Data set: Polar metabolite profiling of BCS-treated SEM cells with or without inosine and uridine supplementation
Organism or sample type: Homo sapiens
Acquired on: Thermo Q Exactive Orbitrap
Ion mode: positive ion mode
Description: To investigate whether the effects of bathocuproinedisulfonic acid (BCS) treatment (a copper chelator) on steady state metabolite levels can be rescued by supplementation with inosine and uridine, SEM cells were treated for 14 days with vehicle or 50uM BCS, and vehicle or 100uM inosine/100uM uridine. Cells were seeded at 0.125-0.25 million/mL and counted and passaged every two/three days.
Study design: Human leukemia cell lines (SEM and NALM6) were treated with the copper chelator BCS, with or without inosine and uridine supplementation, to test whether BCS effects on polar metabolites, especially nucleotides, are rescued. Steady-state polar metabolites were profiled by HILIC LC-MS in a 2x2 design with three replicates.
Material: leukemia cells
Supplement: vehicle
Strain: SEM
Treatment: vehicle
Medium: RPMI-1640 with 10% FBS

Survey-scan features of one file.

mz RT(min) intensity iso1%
280.066 10.28 1.5e5 -
399.104 10.28 1.0e5 -
458.114 10.28 6.4e4 -
381.082 10.30 6.5e5 -
383.081 10.30 3.3e5 -
364.067 10.30 2.9e5 -
551.953 10.30 1.7e5 -
303.047 10.30 1.7e5 -
283.175 10.30 7.9e4 -
320.061 10.30 6.7e4 -
280.100 10.30 5.7e4 -
312.126 10.30 5.2e4 -
398.073 10.32 1.4e5 -
164.128 10.32 1.3e5 -
214.099 10.32 1.1e5 -
386.049 10.32 1.0e5 -
218.046 10.32 8.4e4 -
574.000 10.32 6.4e4 -
348.070 10.34 5.6e5 -
567.969 10.34 9.7e4 -
363.070 10.34 7.3e4 -
328.109 10.34 6.9e4 -
212.105 10.34 6.8e4 -
384.083 10.36 8.3e4 -
293.050 10.36 8.2e4 -
125.076 10.36 7.1e4 -
169.086 10.36 6.8e4 -
250.056 10.36 6.7e4 -
419.113 10.36 6.5e4 -
152.071 10.36 6.5e4 -
384.295 10.36 6.2e4 -
254.084 10.36 5.5e4 -
102.128 10.38 6.8e5 -
116.034 10.38 2.5e5 -
74.023 10.38 1.3e5 -
131.045 10.38 1.2e5 -
216.196 10.38 7.8e4 -
200.128 10.38 6.8e4 -
458.307 10.38 6.1e4 -
82.014 10.38 5.4e4 -
159.040 10.39 8.6e5 -
88.039 10.39 4.1e5 -
215.006 10.39 9.1e4 -
349.074 10.39 8.8e4 -
188.128 10.39 7.5e4 -
706.013 10.39 7.0e4 -
247.088 10.39 6.8e4 -
260.196 10.39 6.8e4 -
125.038 10.39 6.5e4 -
340.348 10.39 5.5e4 -
243.026 10.41 1.4e5 -
227.128 10.41 5.9e4 -
362.119 10.43 1.8e5 -
364.096 10.43 6.3e4 -
196.060 10.43 6.2e4 -
387.033 10.45 2.7e5 -
251.046 10.45 6.7e4 -
117.102 10.45 6.3e4 -
163.148 10.45 5.4e4 -
247.056 10.47 1.9e5 -
249.071 10.47 1.5e5 -
142.086 10.47 6.9e4 -
308.060 10.47 6.6e4 -
375.114 10.49 3.5e5 -
319.113 10.49 3.0e5 -
205.082 10.49 1.5e5 -
744.082 10.49 8.9e4 -
130.123 10.49 7.9e4 -
395.997 10.49 6.7e4 -
147.080 10.49 6.2e4 -
391.044 10.51 2.6e5 -
463.089 10.51 1.0e5 -
184.007 10.51 1.0e5 -
386.037 10.51 7.6e4 -
245.077 10.51 7.6e4 -
485.054 10.51 6.8e4 -
183.102 10.51 6.1e4 -
752.513 10.51 6.0e4 -
307.065 10.53 5.5e5 14
172.060 10.53 1.0e5 -
329.047 10.53 8.7e4 -
524.124 10.53 7.1e4 -
222.112 10.53 6.5e4 -
365.069 10.55 8.3e5 -
360.113 10.55 7.8e5 14
321.092 10.55 3.7e5 -
257.076 10.55 3.3e5 -
275.087 10.55 2.4e5 -
381.042 10.55 1.8e5 -
319.076 10.55 1.5e5 -
269.077 10.55 7.1e4 -
106.086 10.55 6.8e4 -
239.066 10.57 2.2e5 -
156.029 10.57 1.5e5 -
213.087 10.57 1.4e5 -
463.070 10.57 1.1e5 -
138.091 10.57 8.6e4 -
368.082 10.57 8.4e4 -
344.057 10.57 6.7e4 -
328.109 10.57 5.7e4 -
267.062 10.57 5.5e4 -
170.081 10.57 5.3e4 -
321.044 10.57 5.1e4 -
247.988 10.59 6.0e4 -
231.097 10.61 5.2e5 -
232.081 10.61 4.1e5 -
185.092 10.61 3.0e5 -
249.108 10.61 2.8e5 -
287.087 10.61 2.2e5 -
242.066 10.61 1.8e5 -
418.961 10.61 1.6e5 -
259.092 10.61 1.5e5 -
247.093 10.61 1.4e5 -
288.071 10.61 1.1e5 -
452.150 10.61 1.1e5 -
195.076 10.61 9.3e4 -
241.082 10.61 9.0e4 -
306.082 10.61 7.6e4 -
168.065 10.61 6.7e4 -
332.060 10.61 6.3e4 -
220.082 10.61 6.3e4 -
470.068 10.63 7.1e5 -
343.053 10.63 4.5e5 -
631.169 10.63 1.7e5 -
570.457 10.63 6.7e4 -
435.075 10.63 6.6e4 -
265.055 10.63 6.6e4 -
452.103 10.63 6.4e4 -
144.138 10.63 5.3e4 -
484.276 10.65 1.8e5 -
363.150 10.65 1.8e5 -
475.069 10.65 1.3e5 -
158.045 10.65 1.2e5 -
299.037 10.65 9.1e4 -
542.116 10.65 8.8e4 -
204.087 10.65 7.0e4 -
350.156 10.65 6.7e4 -
463.995 10.65 6.5e4 -
442.038 10.67 1.9e5 -
470.114 10.67 1.7e5 -
415.028 10.67 1.3e5 -
333.085 10.67 8.8e4 -
129.066 10.67 8.8e4 -
187.000 10.67 7.7e4 -
213.123 10.67 6.4e4 -
140.082 10.67 6.2e4 -
241.154 10.67 6.0e4 -
436.108 10.67 4.9e4 -
295.050 10.67 4.6e4 -
248.983 10.69 7.0e4 -
100.039 10.69 5.6e4 -
482.997 10.71 1.5e5 -
448.022 10.71 1.2e5 -
304.033 10.71 5.8e4 -
124.039 10.71 5.4e4 -
157.170 10.71 5.2e4 -
181.008 10.73 5.6e5 -
404.103 10.73 8.3e4 -
113.023 10.73 7.3e4 -
458.307 10.73 5.9e4 -
458.113 10.73 5.0e4 -
135.101 10.73 4.4e4 -
330.029 10.74 3.2e5 -
446.022 10.74 2.1e5 -
329.032 10.74 7.4e4 -
323.060 10.74 6.5e4 -
268.967 10.74 6.1e4 -
412.961 10.74 5.6e4 -
403.118 10.74 5.4e4 -
233.065 10.74 5.3e4 -
447.018 10.76 8.0e5 -
246.985 10.76 7.8e5 -
462.992 10.76 4.2e5 -
461.996 10.76 1.1e5 -
408.006 10.76 9.0e4 -
172.116 10.76 8.4e4 -
560.126 10.76 8.3e4 -
196.982 10.76 7.7e4 -
404.025 10.78 1.4e5 -
409.058 10.78 8.5e4 -
147.080 10.78 6.9e4 -
488.124 10.78 5.5e4 -
310.076 10.78 5.1e4 -
189.051 10.78 4.9e4 -
162.998 10.78 4.9e4 -
614.483 10.78 4.7e4 -
238.038 10.80 1.7e5 -
431.079 10.80 6.6e4 -
337.329 10.80 5.8e4 -
493.080 10.80 5.1e4 -
334.984 10.82 1.5e5 -
354.083 10.82 1.2e5 -
349.016 10.82 6.2e4 -
88.112 10.84 2.7e5 -
200.128 10.84 4.5e4 -
333.042 10.86 3.4e5 -
340.079 10.86 1.4e5 -
450.065 10.86 1.2e5 -
449.337 10.86 7.8e4 -
184.066 10.88 1.5e5 -
449.035 10.88 1.0e5 -
447.074 10.88 7.2e4 -
761.990 10.88 7.2e4 -
183.102 10.88 6.0e4 -
472.048 10.88 5.8e4 -
407.081 10.88 5.5e4 -
665.464 10.88 5.1e4 -
173.132 10.88 5.1e4 -
746.097 10.90 3.3e5 29
338.071 10.90 2.0e5 -
427.100 10.90 2.0e5 -
432.055 10.90 1.2e5 -
438.220 10.90 5.9e4 -
426.103 10.90 5.6e4 -
180.175 10.90 5.0e4 -
118.065 10.90 4.9e4 -
349.075 10.90 4.3e4 -
103.131 10.90 4.3e4 -
291.032 10.92 3.1e5 -
364.098 10.92 2.5e5 -
740.011 10.92 1.2e5 -
216.196 10.92 5.9e4 -
340.348 10.92 5.7e4 -
485.012 10.92 5.6e4 -
213.094 10.92 5.1e4 -
170.092 10.94 5.6e5 -
303.032 10.94 2.5e5 -
477.085 10.94 2.4e5 25
444.079 10.94 1.2e5 -
445.110 10.94 1.0e5 -
392.062 10.94 9.6e4 -
359.058 10.94 8.4e4 -
101.060 10.94 6.1e4 -
193.008 10.94 5.9e4 -
237.169 10.94 5.5e4 -
227.128 10.94 5.3e4 -
178.071 10.94 5.2e4 -
419.112 10.94 4.6e4 -
158.118 10.94 4.4e4 -
233.026 10.96 2.5e5 -
356.082 10.96 2.0e5 -
174.998 10.96 1.1e5 -
248.059 10.96 1.0e5 -
211.019 10.96 8.7e4 -
264.054 10.96 7.2e4 -
305.268 10.96 6.0e4 -
360.053 10.96 5.7e4 -
332.045 10.96 5.5e4 -
161.165 10.96 5.5e4 -
746.604 10.96 5.1e4 -
448.232 10.96 4.8e4 -
307.077 10.98 5.1e5 12
146.165 10.98 8.0e4 -
255.008 10.98 7.1e4 -
212.087 10.98 6.7e4 -
124.039 10.98 5.8e4 -
203.062 10.98 5.7e4 -
162.040 10.98 5.4e4 -
100.076 10.98 4.7e4 -
172.097 10.98 4.3e4 -
225.072 11.00 3.5e5 -
229.045 11.00 1.5e5 -
507.098 11.00 1.3e5 -
400.088 11.00 1.2e5 -
345.042 11.00 9.7e4 -
529.080 11.00 9.3e4 -
269.037 11.00 6.6e4 -
200.040 11.00 6.1e4 -
189.051 11.00 5.7e4 -
506.257 11.00 5.6e4 -
368.082 11.00 5.0e4 -
752.513 11.00 4.1e4 -
236.051 11.02 1.2e5 -
590.089 11.02 8.6e4 -
228.975 11.02 7.6e4 -
231.097 11.02 6.3e4 -
154.086 11.02 5.2e4 -
275.087 11.02 5.1e4 -
152.057 11.02 4.7e4 -
195.025 11.04 4.4e5 -
619.165 11.04 4.0e5 24
190.035 11.04 3.8e5 -
310.086 11.04 1.3e5 -
340.087 11.04 1.3e5 -
231.061 11.04 9.6e4 -
124.041 11.04 9.3e4 -
264.047 11.04 6.8e4 -
166.065 11.04 6.1e4 -
263.049 11.04 6.1e4 -
168.065 11.04 4.9e4 -
180.175 11.04 4.7e4 -
256.227 11.04 4.5e4 -
366.066 11.06 6.3e5 14
613.158 11.06 2.1e5 -
175.144 11.06 1.6e5 -
259.092 11.06 1.4e5 -
495.095 11.06 7.4e4 -
81.045 11.06 7.3e4 -
455.102 11.06 7.3e4 -
388.048 11.06 7.2e4 -
157.988 11.06 6.1e4 -
171.096 11.06 5.3e4 -
432.280 11.06 5.1e4 -
212.105 11.06 4.9e4 -
170.081 11.06 4.1e4 -
277.102 11.08 3.9e5 13
197.023 11.08 6.2e4 -
246.061 11.08 5.1e4 -
227.212 11.08 5.1e4 -
247.088 11.08 5.0e4 -
256.263 11.08 4.6e4 -
577.413 11.08 4.4e4 -
156.991 11.10 8.8e4 -
247.045 11.10 7.9e4 -
502.243 11.10 6.1e4 -
322.076 11.12 8.5e5 12
454.096 11.12 1.5e5 -
294.115 11.12 5.3e4 -
242.211 11.12 4.3e4 -
403.118 11.12 4.3e4 -
250.987 11.12 4.2e4 -
319.077 11.14 5.9e5 13
340.027 11.14 2.5e5 -
248.076 11.14 1.7e5 -
172.024 11.14 1.2e5 -
117.113 11.14 7.0e4 -
286.055 11.14 6.2e4 -
409.097 11.14 4.8e4 -
391.086 11.14 4.7e4 -
203.150 11.16 5.7e5 8
174.113 11.16 4.8e4 -
467.996 11.18 5.5e4 -
182.081 11.18 5.2e4 -
284.037 11.18 4.4e4 -
427.087 11.20 4.3e5 -
245.076 11.20 3.1e5 -
411.112 11.20 1.1e5 -
455.021 11.20 9.2e4 -
180.102 11.20 4.1e4 -
410.073 11.22 7.3e5 16
263.087 11.22 6.3e5 -
433.039 11.22 3.2e5 19
249.071 11.22 2.8e5 -
409.077 11.22 1.9e5 -
212.091 11.22 1.4e5 -
432.042 11.22 7.1e4 -
435.219 11.22 5.6e4 -
134.118 11.22 5.0e4 -
183.029 11.24 1.7e5 -
202.043 11.24 1.3e5 -
165.018 11.24 5.9e4 -
219.050 11.24 5.7e4 -
368.315 11.24 5.5e4 -
349.075 11.24 4.9e4 -
415.028 11.26 6.8e4 -
274.055 11.26 6.0e4 -
447.346 11.26 5.0e4 -
259.021 11.26 4.8e4 -
129.066 11.26 4.8e4 -
262.887 11.28 1.0e5 -
264.090 11.28 6.9e4 -
376.087 11.28 6.3e4 -
212.087 11.28 5.2e4 -
322.295 11.28 4.9e4 -
468.389 11.28 4.5e4 -
170.081 11.28 4.5e4 -
213.094 11.28 4.3e4 -
418.961 11.28 4.3e4 -
187.024 11.28 4.2e4 -
167.107 11.28 4.2e4 -
312.092 11.30 3.6e5 -
277.055 11.30 2.1e5 -
486.108 11.30 8.6e4 -
352.087 11.30 6.9e4 -
333.021 11.30 6.7e4 -
442.037 11.30 4.6e4 -
215.081 11.32 1.0e5 -
310.310 11.32 6.6e4 -
458.113 11.32 4.3e4 -
173.132 11.32 4.2e4 -
621.439 11.32 4.1e4 -
353.324 11.34 5.7e4 -
207.061 11.34 5.2e4 -
491.064 11.34 4.2e4 -
193.143 11.36 4.7e4 -
317.049 11.37 5.4e5 -
364.098 11.37 2.6e5 17
299.039 11.37 4.2e4 -
389.032 11.39 6.8e5 16
297.056 11.39 2.6e5 17
230.990 11.39 7.7e4 -
287.039 11.39 5.4e4 -
247.088 11.39 5.4e4 -
191.143 11.39 5.2e4 -
349.039 11.39 5.1e4 -
156.138 11.39 4.5e4 -
254.211 11.39 4.1e4 -
267.083 11.39 4.1e4 -
256.030 11.41 2.2e5 -
506.960 11.41 2.1e5 -
